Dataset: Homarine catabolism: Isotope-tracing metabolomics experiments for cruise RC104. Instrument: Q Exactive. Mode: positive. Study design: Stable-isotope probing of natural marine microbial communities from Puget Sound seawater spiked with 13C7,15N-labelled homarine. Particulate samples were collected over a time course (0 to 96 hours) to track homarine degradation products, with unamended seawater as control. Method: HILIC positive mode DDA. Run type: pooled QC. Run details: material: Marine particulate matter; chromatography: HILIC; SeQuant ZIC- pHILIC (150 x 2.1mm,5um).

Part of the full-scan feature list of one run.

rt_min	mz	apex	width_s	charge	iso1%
23.36	164.136	1.8e4	43	-	-
23.36	192.954	1.4e4	41	-	-
23.36	144.033	1.2e4	18	-	-
23.36	525.893	1.0e4	19	-	-
23.36	115.012	8.9e3	19	-	-
23.38	144.052	3.5e4	60	-	-
23.38	186.036	3.3e4	51	-	-
23.38	88.113	1.2e4	11	-	-
23.38	186.185	1.2e4	9	-	-
23.38	200.034	1.0e4	36	-	-
23.38	214.147	9.9e3	38	-	-
23.38	186.961	9.4e3	69	-	-
23.38	81.045	8.3e3	14	-	-
23.38	162.010	8.0e3	11	-	-
23.40	165.064	5.3e4	10	-	-
23.40	101.028	4.9e4	59	-	-
23.40	159.008	3.7e4	62	-	-
23.40	216.005	3.3e4	48	-	-
23.40	334.089	1.9e4	57	-	-
23.40	308.990	1.6e4	51	-	-
23.40	218.003	1.6e4	36	-	-
23.40	116.989	1.6e4	31	-	-
23.40	285.974	1.5e4	37	-	-
23.40	230.084	1.4e4	14	-	-
23.40	91.055	1.3e4	27	-	-
23.40	224.055	1.3e4	55	-	-
23.40	747.830	1.2e4	51	-	-
23.40	454.960	1.1e4	54	-	-
23.40	81.521	9.9e3	60	-	-
23.40	253.952	9.8e3	21	-	-
23.40	285.989	8.5e3	18	-	-
23.42	156.982	4.3e4	20	-	-
23.42	247.983	4.0e4	74	-	-
23.42	134.999	3.6e4	32	-	-
23.42	501.913	3.6e4	58	-	-
23.42	114.955	3.3e4	50	-	-
23.42	77.039	2.7e4	20	-	-
23.42	201.030	2.0e4	72	-	-
23.42	259.020	1.4e4	70	-	-
23.42	271.973	1.4e4	29	-	-
23.42	136.996	1.2e4	17	-	-
23.42	152.036	9.6e3	25	-	-
23.42	198.987	8.0e3	25	-	-
23.45	233.980	3.5e4	162	-	-
23.45	105.045	2.3e4	11	-	-
23.45	183.035	2.0e4	60	-	-
23.45	161.041	2.0e4	47	-	-
23.45	106.038	1.6e4	31	-	-
23.45	191.957	1.4e4	53	-	-
23.45	214.902	1.4e4	15	-	-
23.45	213.281	1.3e4	80	-	-
23.45	95.040	1.3e4	18	-	-
23.45	145.019	9.7e3	13	-	-
23.45	98.989	8.7e3	42	-	-
23.45	102.067	8.6e3	17	-	-
23.47	320.109	2.1e4	32	-	-
23.47	345.941	2.0e4	20	-	-
23.47	101.035	1.6e4	53	-	-
23.47	354.977	1.6e4	35	-	-
23.47	117.051	1.4e4	60	-	-
23.47	238.035	1.1e4	7	-	-
23.47	100.041	1.1e4	28	-	-
23.47	225.037	1.1e4	59	-	-
23.47	287.021	1.0e4	25	-	-
23.49	99.971	2.2e4	61	-	-
23.49	178.023	1.9e4	45	-	-
23.49	172.152	1.2e4	35	-	-
23.49	232.116	1.1e4	12	-	-
23.49	178.159	1.1e4	19	-	-
23.49	144.044	1.0e4	38	-	-
23.49	95.086	8.7e3	15	-	-
23.52	122.547	4.3e4	92	-	-
23.52	198.009	3.8e4	25	-	-
23.52	105.045	2.3e4	4	-	-
23.52	301.952	1.5e4	48	-	-
23.52	229.072	1.4e4	59	-	-
23.52	524.896	1.1e4	32	-	-
23.52	519.888	9.0e3	14	-	-
23.54	177.026	1.7e4	38	-	-
23.54	86.080	1.5e4	30	-	-
23.54	226.053	1.4e4	20	-	-
23.54	226.024	1.2e4	53	-	-
23.54	223.058	1.2e4	25	-	-
23.54	160.062	1.0e4	18	-	-
23.54	96.056	9.9e3	12	-	-
23.54	136.000	9.4e3	13	-	-
23.54	123.092	8.9e3	11	-	-
23.54	233.120	8.5e3	11	-	-
23.56	123.032	5.7e4	42	-	-
23.56	165.064	5.5e4	20	-	-
23.56	289.000	2.7e4	49	-	-
23.56	161.050	2.2e4	26	-	-
23.56	164.053	1.9e4	35	-	-
23.56	141.040	1.7e4	28	-	-
23.56	273.126	1.6e4	80	-	-
23.56	240.985	1.5e4	36	-	-
23.56	101.038	1.2e4	33	-	-
23.56	88.023	9.9e3	11	-	-
23.56	137.056	8.7e3	18	-	-
23.59	130.933	2.9e4	53	-	-
23.59	83.018	2.5e4	27	-	-
23.59	112.062	2.3e4	70	-	-
23.59	104.908	2.0e4	59	-	-
23.59	111.056	1.8e4	34	-	-
23.59	319.115	1.7e4	21	-	-
23.59	168.050	1.6e4	21	-	-
23.59	134.963	1.5e4	14	-	-
23.59	83.540	1.2e4	10	-	-
23.59	200.045	1.1e4	8	-	-
23.59	123.055	1.1e4	18	-	-
23.59	308.957	9.4e3	13	-	-
23.59	181.163	7.7e3	11	-	-
23.61	143.055	4.9e4	149	-	-
23.61	222.057	3.6e4	66	-	-
23.61	159.030	3.5e4	41	-	-
23.61	307.956	1.9e4	27	-	-
23.61	134.012	1.4e4	29	-	-
23.61	150.976	1.4e4	13	-	-
23.61	198.012	1.4e4	27	-	-
23.61	245.010	1.2e4	43	-	-
23.61	167.107	8.4e3	10	-	-
23.64	101.985	3.9e4	77	-	-
23.64	156.983	3.7e4	17	-	-
23.64	142.002	3.3e4	63	-	-
23.64	289.984	2.7e4	35	-	-
23.64	125.047	1.7e4	21	-	-
23.64	247.960	1.5e4	93	-	-
23.64	90.055	1.3e4	23	-	-
23.64	291.981	9.9e3	21	-	-
23.64	125.029	9.4e3	11	-	-
23.64	153.009	7.6e3	10	-	-
23.66	127.017	1.3e4	62	-	-
23.66	128.019	1.2e4	43	-	-
23.66	279.159	1.1e4	21	-	-
23.66	305.962	9.6e3	10	-	-
23.66	196.961	9.1e3	16	-	-
23.66	96.024	7.5e3	10	-	-
23.68	239.985	4.4e4	32	-	-
23.68	238.988	3.4e4	476	-	-
23.68	199.996	1.5e4	21	-	-
23.68	214.971	1.4e4	11	-	-
23.68	185.058	1.0e4	17	-	-
23.68	111.117	9.8e3	17	-	-
23.71	161.059	1.6e4	11	-	-
23.71	197.972	1.2e4	26	-	-
23.71	309.953	1.2e4	25	-	-
23.71	255.962	8.8e3	6	-	-
23.71	161.013	8.5e3	24	-	-
23.73	238.950	1.8e4	10	-	-
23.73	217.107	1.8e4	23	-	-
23.73	223.021	1.7e4	22	-	-
23.73	224.987	1.6e4	27	-	-
23.73	122.688	1.6e4	23	-	-
23.73	225.984	1.6e4	20	-	-
23.73	99.988	1.3e4	73	-	-
23.73	100.018	1.1e4	15	-	-
23.73	80.050	8.9e3	9	-	-
23.75	267.976	5.0e4	25	-	-
23.75	236.953	4.5e4	12	-	-
23.75	302.925	4.5e4	10	1	35
23.75	328.904	2.6e4	8	-	-
23.75	172.958	2.1e4	18	-	-
23.75	303.959	1.7e4	14	-	-
23.75	222.024	1.5e4	34	-	-
23.75	237.954	1.4e4	12	-	-
23.75	345.915	1.3e4	6	-	-
23.75	223.096	9.5e3	6	-	-
23.75	305.956	9.4e3	6	-	-
23.75	88.113	7.9e3	13	-	-
23.78	223.986	5.8e4	27	-	-
23.78	123.049	4.8e4	41	-	-
23.78	368.896	3.1e4	9	-	-
23.78	71.030	2.1e4	32	-	-
23.78	180.997	1.7e4	23	-	-
23.78	88.023	1.2e4	7	-	-
23.78	283.954	1.1e4	11	-	-
23.78	330.901	9.9e3	7	-	-
23.78	101.022	8.6e3	65	-	-
23.80	221.023	5.0e4	28	-	-
23.80	221.987	2.5e4	17	-	-
23.80	269.974	2.0e4	24	-	-
23.80	180.960	1.8e4	15	-	-
23.80	198.962	1.6e4	19	-	-
23.80	177.055	1.2e4	29	-	-
23.80	116.082	1.2e4	26	-	-
23.80	304.960	9.2e3	8	-	-
23.82	198.007	3.7e4	18	-	-
23.82	239.964	3.3e4	19	-	-
23.82	311.966	2.3e4	22	-	-
23.82	268.977	1.7e4	14	-	-
23.82	194.940	1.3e4	14	-	-
23.82	199.169	1.2e4	28	-	-
23.82	74.033	8.5e3	17	-	-
23.82	377.938	7.9e3	5	-	-
23.84	178.963	5.5e4	20	-	-
23.84	96.045	1.4e4	53	-	-
23.84	466.836	1.2e4	10	-	-
23.87	154.948	4.9e4	25	-	-
23.87	506.829	2.3e4	9	-	-
23.87	142.005	1.9e4	13	-	-
23.87	220.953	1.9e4	10	-	-
23.87	199.008	1.3e4	19	-	-
23.89	218.955	5.4e4	30	-	-
23.89	245.935	4.6e4	26	-	-
23.89	165.030	4.5e4	29	-	-
23.89	164.034	3.8e4	27	-	-
23.89	289.958	3.2e4	23	-	-
23.89	486.832	2.9e4	5	-	-
23.89	220.990	2.5e4	20	-	-
23.89	215.145	2.1e4	9	-	-
23.89	99.991	1.6e4	11	-	-
23.89	228.105	1.5e4	30	-	-
23.89	92.043	1.4e4	24	-	-
23.89	232.114	1.3e4	56	-	-
23.90	123.010	5.2e4	15	-	-
23.90	141.996	4.7e4	24	-	-
23.90	179.010	2.8e4	26	-	-
23.90	122.977	2.1e4	8	-	-
23.90	223.002	2.0e4	7	-	-
23.90	181.994	1.9e4	20	-	-
23.90	112.087	1.9e4	29	-	-
23.90	179.963	1.7e4	19	-	-
23.90	327.917	1.5e4	15	-	-
23.90	114.066	1.3e4	8	-	-
23.90	264.909	1.2e4	17	-	-
23.90	89.060	1.2e4	35	-	-
23.92	246.932	4.2e4	20	-	-
23.92	266.942	1.4e4	18	-	-
23.94	326.883	5.2e4	27	-	-
23.94	214.109	4.2e4	14	-	-
23.94	261.946	2.6e4	23	-	-
23.94	317.078	2.6e4	20	-	-
23.94	107.071	2.4e4	11	-	-
23.94	204.942	2.2e4	15	-	-
23.96	286.924	5.5e4	23	-	-
23.96	196.973	3.4e4	24	-	-
23.96	125.071	3.2e4	32	-	-
23.96	352.896	3.0e4	20	-	-
23.96	116.107	1.8e4	22	-	-
23.96	436.845	1.7e4	8	-	-
23.98	100.051	2.4e4	12	-	-
23.98	142.014	1.9e4	16	-	-
23.98	139.963	1.8e4	12	-	-
23.98	131.081	1.4e4	21	-	-
24.01	129.031	2.3e4	7	-	-
24.01	103.551	1.8e4	24	-	-
24.01	483.843	1.2e4	10	-	-
24.02	417.871	3.2e4	7	-	-
24.04	128.926	5.4e4	12	-	-
24.04	245.968	3.0e4	21	-	-
24.04	213.281	2.2e4	25	-	-
24.04	142.996	2.1e4	19	-	-
24.04	214.902	2.1e4	23	-	-
24.04	124.011	1.9e4	17	-	-
24.06	128.970	5.6e4	8	-	-
24.06	374.883	5.4e4	22	-	-
24.06	392.855	3.8e4	13	-	-
24.06	756.835	3.5e4	11	-	-
24.06	458.827	3.1e4	16	-	-
24.06	312.883	2.4e4	11	-	-
24.07	227.970	5.6e4	30	-	-
24.07	310.906	4.2e4	27	-	-
24.07	162.962	3.6e4	12	-	-
24.07	105.045	3.4e4	27	-	-
24.07	601.840	3.0e4	8	-	-
24.07	167.010	2.9e4	18	-	-
24.07	234.077	2.6e4	16	-	-
24.07	550.812	2.6e4	13	-	-
24.07	166.013	2.1e4	14	-	-
24.09	162.999	3.5e4	23	-	-
24.09	316.044	2.5e4	20	-	-
24.09	480.848	2.4e4	7	-	-
24.09	186.912	2.3e4	14	-	-
24.09	63.112	2.3e4	10	-	-
24.09	205.935	2.0e4	11	-	-
24.10	188.948	4.7e4	39	-	-
24.10	548.814	4.7e4	31	-	-
24.10	95.546	4.1e4	25	-	-
24.10	71.030	3.4e4	10	-	-
24.10	129.019	2.6e4	7	-	-
24.12	228.941	4.8e4	18	-	-
24.12	210.058	4.2e4	15	-	-
24.12	112.087	4.2e4	10	-	-
24.12	124.097	3.1e4	11	-	-
24.12	232.116	2.9e4	15	-	-
24.12	300.904	2.6e4	23	-	-
24.14	91.042	4.1e4	31	-	-
24.14	219.047	3.9e4	28	-	-
24.14	348.878	2.5e4	6	-	-
24.15	349.881	5.5e4	17	-	-
24.15	246.911	4.5e4	11	-	-
24.15	164.962	3.8e4	19	-	-
24.15	544.829	3.6e4	10	-	-
24.15	570.835	3.3e4	12	-	-
24.15	214.939	3.3e4	13	-	-
24.15	615.799	3.2e4	13	-	-
24.17	99.056	5.1e4	9	-	-
24.17	110.072	4.9e4	12	-	-
24.17	116.082	4.4e4	16	-	-
24.17	86.080	4.4e4	11	-	-
24.17	333.901	4.2e4	13	-	-
24.17	654.816	3.8e4	20	-	-
24.17	524.811	3.8e4	6	-	-
24.17	163.996	3.5e4	25	-	-
24.17	505.838	2.4e4	10	-	-
24.18	128.934	4.8e4	19	-	-
24.18	97.076	4.6e4	19	-	-
24.18	128.930	4.5e4	22	-	-
24.18	519.832	3.7e4	10	-	-
24.18	454.842	3.6e4	12	-	-
24.21	180.940	5.2e4	34	-	-
24.21	77.039	4.7e4	33	-	-
24.21	160.023	4.3e4	19	-	-
24.21	654.778	3.4e4	26	-	-
24.21	120.033	3.0e4	6	-	-
24.23	294.912	5.3e4	6	-	-
24.23	444.874	3.4e4	7	-	-
24.25	129.090	4.2e4	17	-	-
24.25	403.871	4.2e4	15	-	-
24.25	358.872	3.9e4	9	-	-
24.25	420.880	3.7e4	9	-	-
24.27	528.849	5.6e4	20	-	-
24.27	538.376	5.6e4	9	-	-
24.27	844.777	3.8e4	7	-	-
24.27	126.077	3.6e4	49	-	-
24.27	234.077	3.6e4	9	-	-
24.27	550.828	3.2e4	19	-	-
24.28	637.782	5.5e4	15	-	-
24.28	128.883	3.2e4	8	-	-
24.30	128.850	4.8e4	16	-	-
24.31	102.092	4.8e4	96	-	-
24.31	604.848	4.5e4	14	-	-
24.32	294.912	5.6e4	15	-	-
24.32	312.883	4.4e4	11	-	-
24.32	95.546	3.2e4	5	-	-
24.32	480.848	2.9e4	10	-	-
24.34	245.095	4.6e4	97	-	-
24.35	117.066	5.1e4	13	-	-
24.37	102.975	4.9e4	10	-	-
24.37	608.794	4.4e4	24	-	-
24.37	214.940	3.8e4	9	-	-
24.38	210.058	3.4e4	13	-	-
24.40	425.359	4.7e4	10	-	-
24.40	524.811	3.9e4	6	-	-
24.40	123.685	3.7e4	5	-	-
24.40	782.737	3.6e4	8	-	-
24.41	62.992	4.9e4	25	-	-
24.41	497.848	4.4e4	15	-	-
24.43	455.845	4.8e4	19	-	-
24.44	304.248	4.6e4	4	-	-
24.46	233.989	5.7e4	5	-	-
24.46	420.880	5.3e4	7	-	-
24.46	235.852	4.9e4	12	-	-
24.46	123.707	4.7e4	15	-	-
24.48	99.056	5.7e4	12	-	-
24.48	250.051	3.3e4	7	-	-
24.49	638.778	5.1e4	8	-	-
24.49	615.813	4.5e4	6	-	-
24.50	118.086	4.2e4	7	-	-
24.51	113.071	4.4e4	24	-	-
24.51	89.071	3.6e4	27	-	-
24.51	86.080	3.4e4	9	-	-
24.53	644.839	5.1e4	8	-	-
24.53	294.912	5.1e4	7	-	-
24.54	611.366	5.6e4	16	-	-
24.54	91.042	4.0e4	5	-	-
24.54	709.781	3.7e4	18	-	-
24.56	554.815	3.8e4	4	-	-
24.57	605.793	4.7e4	15	-	-
24.58	227.971	4.0e4	4	-	-
24.60	782.737	4.0e4	10	-	-
24.61	637.782	5.8e4	12	-	-
24.61	212.074	4.5e4	5	-	-
24.63	438.865	5.3e4	46	-	-
24.63	560.858	4.4e4	7	-	-
24.64	113.071	4.8e4	8	-	-
24.67	245.095	3.7e4	6	-	-
24.71	77.039	3.7e4	15	-	-
24.72	165.012	5.7e4	5	-	-
24.72	214.940	5.7e4	10	-	-
24.74	84.012	5.0e4	10	-	-
24.74	63.112	4.2e4	7	-	-
24.74	62.991	3.8e4	11	-	-
24.75	418.847	4.8e4	13	-	-
24.77	80.980	5.6e4	7	-	-
24.77	544.829	4.9e4	11	-	-
24.78	624.329	5.4e4	12	-	-
24.78	123.661	5.3e4	6	-	-
24.78	560.858	5.0e4	8	-	-
24.78	212.074	4.6e4	6	-	-
24.78	62.853	4.3e4	17	-	-
24.80	447.348	5.3e4	6	-	-
24.80	198.185	5.1e4	9	-	-
24.80	235.852	4.5e4	15	-	-
24.81	865.286	4.7e4	9	-	-
24.81	62.973	3.6e4	9	-	-
24.83	81.521	4.2e4	9	-	-
24.83	169.516	3.5e4	6	-	-
24.86	694.544	4.1e4	6	-	-
24.87	571.810	4.8e4	5	-	-
24.87	65.013	4.8e4	6	-	-
24.88	235.852	5.5e4	5	-	-
24.89	113.071	4.7e4	5	-	-
24.90	78.032	4.6e4	9	-	-
